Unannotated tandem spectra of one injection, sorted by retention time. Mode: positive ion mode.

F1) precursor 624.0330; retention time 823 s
Dominant (> 60 %) | 622.0278
Minor (5–25 %) | 477.9886 540.0043
Trace (≤ 5 %) | 393.9693 475.9925 558.0164 624.0346

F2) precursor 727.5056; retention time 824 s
Dominant (> 60 %) | 727.5021
Minor (5–25 %) | 173.1572 175.9530 184.0782 220.1269 227.0546 229.0081 258.0942 284.8097 310.8339 321.8954 352.8193 363.1895 371.2401 417.0292 424.7376 436.2082 514.7313 543.5238 591.5651 618.8141 660.9863 682.8017 704.4429 710.0054 718.6222
Trace (≤ 5 %) | 400.7277 475.3041 520.4135 665.9793 677.9894

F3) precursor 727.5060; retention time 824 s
Dominant (> 60 %) | 727.5049
Minor (5–25 %) | 118.9548 141.1616 173.1501 184.0685 217.9414 226.9527 263.9622 284.8016 293.2001 392.2888 392.7954 394.8135 455.0835 488.8145 504.0545 514.2979 517.8787 530.9584 553.0348 568.6395 587.5223 608.5643 621.4303 631.7079 663.0550 684.2429 722.9233
Trace (≤ 5 %) | 242.8420 354.7921 377.8339 389.2894 502.3358 504.6713 577.4196 725.4244

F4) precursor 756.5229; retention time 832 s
Dominant (> 60 %) | 184.0738 756.5243
Minor (5–25 %) | 129.0544 137.0936 162.9984 185.0704 188.0770 208.0005 233.1771 252.2701 264.2650 269.2231 272.1931 272.8633 280.2703 306.8155 324.8875 337.2679 356.0041 361.2730 363.3679 364.8755 369.7922 394.7386 455.0328 467.3285 581.4728 592.3740 594.2306 612.5527 617.5784 618.5830 702.7803 732.1727 748.3792 749.0490

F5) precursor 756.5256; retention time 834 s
Dominant (> 60 %) | 184.0742 756.5225
Minor (5–25 %) | 122.0945 125.0043 131.0859 150.1364 185.0731 190.1735 242.8421 243.1648 256.2113 257.9057 262.0548 264.2469 282.2863 308.2849 308.8512 313.2809 315.2107 329.2462 338.2701 339.2958 360.3091 362.2846 363.2897 399.0444 421.9001 446.3253 548.3598 562.8978 617.5579 617.5927 618.5867 635.5204 683.4210 749.4902

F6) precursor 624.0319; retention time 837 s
Dominant (> 60 %) | 622.0284
Minor (5–25 %) | 477.9901 540.0028
Trace (≤ 5 %) | 393.9688 475.9926 558.0199 624.0311

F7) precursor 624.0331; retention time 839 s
Dominant (> 60 %) | 622.0278
Minor (5–25 %) | 477.9880 540.0051 558.0155
Trace (≤ 5 %) | 393.9704 475.9888

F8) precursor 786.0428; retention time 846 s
Dominant (> 60 %) | 786.0515
Major (25–60 %) | 184.0739
Minor (5–25 %) | 66.9811 125.0060 127.1197 164.0139 185.0732 197.2254 216.9233 226.9514 230.8673 243.9368 262.8127 264.9788 282.8887 302.8164 322.9715 342.1541 344.7728 388.1397 418.0996 460.4834 464.9141 467.8152 504.1802 506.4260 563.9374 579.0043 579.5121 590.0275 618.9782 621.6349 641.4398 717.8710 718.5483 783.5459

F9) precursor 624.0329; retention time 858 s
Dominant (> 60 %) | 622.0293
Minor (5–25 %) | 477.9901 540.0059
Trace (≤ 5 %) | 393.9684 475.9924 558.0161 624.0294

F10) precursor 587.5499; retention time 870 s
Dominant (> 60 %) | 587.5454
Minor (5–25 %) | 90.9766 117.9585 118.9614 148.9342 158.9860 184.8999 190.0199 191.0721 200.0555 216.9262 217.9324 226.9439 243.8512 244.9620 252.8859 275.9161 281.0039 284.8241 336.9137 336.9904 349.0020 350.9492 351.0312 371.8235 374.8730 375.0695 435.9758 462.4883 475.9891 481.7958 501.8368 521.0452 558.0042 564.9443 585.5161

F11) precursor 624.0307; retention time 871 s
Dominant (> 60 %) | 622.0285
Minor (5–25 %) | 540.0064 558.0161
Trace (≤ 5 %) | 393.9698 413.9759 475.9952 477.9899

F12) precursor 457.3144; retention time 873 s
Dominant (> 60 %) | 457.3131
Minor (5–25 %) | 104.0120 115.9611 118.9701 135.0096 171.8303 175.0331 176.0667 184.8919 184.9809 202.9059 205.0462 220.0297 222.9947 225.0441 232.0057 241.0125 248.8554 253.0517 303.1905 319.2447 322.8963 343.2115 352.2778 371.1521 371.2750 372.9719 372.9988 395.9893 401.3060 411.2582 412.3365 413.2625 415.2230 417.2288 455.3018

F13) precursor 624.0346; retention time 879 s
Dominant (> 60 %) | 622.0278
Minor (5–25 %) | 477.9886 540.0035 558.0213
Trace (≤ 5 %) | 393.9673 415.9698 455.9855 475.9966

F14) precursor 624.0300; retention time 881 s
Dominant (> 60 %) | 622.0281
Minor (5–25 %) | 477.9876 540.0050
Trace (≤ 5 %) | 393.9711 413.9767 415.9723 475.9913 541.0093 558.0153

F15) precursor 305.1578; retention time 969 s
Dominant (> 60 %) | 305.1560
Minor (5–25 %) | 95.0690 118.9768 124.8903 127.8659 161.9865 169.9884 182.8976 185.0437 189.0858 191.1356 195.0877 198.0005 207.1264 212.2358 222.1339 225.0443 228.8881 244.8844 247.1351 303.1389

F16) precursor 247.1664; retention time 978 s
Dominant (> 60 %) | 124.0869
Major (25–60 %) | 148.0858
Minor (5–25 %) | 107.0616 125.0895 165.1149 189.1109
Trace (≤ 5 %) | 149.0875 166.1131 230.1384

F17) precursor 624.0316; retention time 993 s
Dominant (> 60 %) | 622.0287
Minor (5–25 %) | 540.0042
Trace (≤ 5 %) | 477.9876 558.0156

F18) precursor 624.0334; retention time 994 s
Dominant (> 60 %) | 622.0283
Minor (5–25 %) | 477.9886 540.0049 558.0170

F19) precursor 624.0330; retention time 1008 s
Dominant (> 60 %) | 622.0287
Minor (5–25 %) | 477.9885 540.0048
Trace (≤ 5 %) | 393.9698 558.0156

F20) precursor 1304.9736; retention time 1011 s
Dominant (> 60 %) | 701.9584
Major (25–60 %) | 703.9583
Minor (5–25 %) | 138.0598 229.0740 244.9209 248.9019 302.8849 324.9013 464.6770 582.0129 601.9962 622.0325 623.0314 681.9446 683.9528 684.9549 685.9521 686.9340 702.9565 704.9174 704.9742 705.9606 711.9455 712.9641 713.9435 714.9534 724.9684 847.7878 858.8510 865.0269 1009.9705 1098.8541 1132.4225 1153.7656 1220.2283 1304.9609

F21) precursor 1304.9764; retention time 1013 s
Dominant (> 60 %) | 701.9623
Major (25–60 %) | 683.9454 702.9741 703.9563 711.9574
Minor (5–25 %) | 202.8997 226.9433 248.9011 248.9835 271.9037 301.2108 437.7426 482.8305 609.3640 622.0338 635.2734 667.1858 680.8259 681.9644 685.9614 695.9738 697.7863 703.0586 704.9564 713.9640 714.9233 719.9395 789.6222 857.4808 905.1376 1000.8958 1061.9867 1081.7877 1178.6056 1204.9465 1286.4871

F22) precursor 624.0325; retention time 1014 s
Dominant (> 60 %) | 622.0281
Minor (5–25 %) | 540.0046
Trace (≤ 5 %) | 477.9882 558.0145

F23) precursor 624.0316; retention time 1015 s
Dominant (> 60 %) | 622.0283
Minor (5–25 %) | 540.0048
Trace (≤ 5 %) | 477.9856 558.0165

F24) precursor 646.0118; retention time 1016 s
Dominant (> 60 %) | 644.0118
Minor (5–25 %) | 119.0198 206.9280 220.9305 224.9450 248.9050 335.8909 351.7953 369.3630 417.1505 439.7269 452.4503 466.8374 493.1398 504.5678 508.7608 513.2597 516.4026 517.2124 518.9247 526.7335 527.7434 532.2288 538.7176 540.0303 540.2338 558.6928 563.8367 569.3129 569.6453 574.1810 578.0120 603.0235 609.6490 618.9816 622.0212

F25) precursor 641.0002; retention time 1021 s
Dominant (> 60 %) | 582.0133 602.0119
Major (25–60 %) | 156.0582 181.9186 270.0038 292.9170 299.8722 356.7925 357.8684 378.7547 380.8647 387.2571 396.2101 399.4295 422.2347 430.7134 435.8336 445.2950 451.1432 463.7680 464.4068 467.7914 472.2107 477.9844 478.8158 484.2310 496.8061 510.6165 517.9965 519.5506 520.8125 524.4203 532.4309 535.9682 540.0133 630.6022

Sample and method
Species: Mus musculus
Mass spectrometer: maXis
Preparation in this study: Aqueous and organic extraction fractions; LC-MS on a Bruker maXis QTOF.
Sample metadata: extract: aqueous
Project: Mouse dataset
Tags: Mouse
